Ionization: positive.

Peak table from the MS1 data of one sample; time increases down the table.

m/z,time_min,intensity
1049.368,2.50,1.5e4
1046.661,2.50,1.4e4
1012.208,2.50,1.4e4
1014.474,2.50,1.3e4
1013.471,2.50,1.0e4
1000.219,2.50,8.3e3
1046.490,2.51,8.8e4
1017.960,2.51,6.0e4
1042.869,2.51,4.9e4
1037.944,2.51,4.8e4
1007.974,2.51,4.8e4
1018.406,2.51,4.4e4
1016.407,2.51,4.3e4
1045.245,2.51,4.3e4
1006.244,2.51,4.0e4
1029.960,2.51,2.6e4
1013.938,2.51,2.4e4
1017.341,2.51,2.4e4
1027.891,2.51,2.3e4
1045.913,2.51,2.2e4
1035.398,2.51,2.0e4
1029.667,2.51,2.0e4
1028.251,2.51,1.7e4
1008.595,2.51,1.6e4
1041.090,2.51,1.6e4
1009.977,2.51,1.5e4
1049.726,2.51,1.5e4
1007.770,2.51,1.5e4
1014.541,2.51,1.1e4
1007.081,2.51,6.0e3
1058.385,2.55,5.7e4
1052.555,2.55,4.3e4
1078.250,2.55,4.1e4
1062.194,2.55,3.1e4
1086.178,2.55,2.8e4
1082.180,2.55,2.6e4
1091.999,2.55,2.6e4
1093.721,2.55,2.3e4
1080.585,2.55,2.3e4
1095.355,2.55,2.0e4
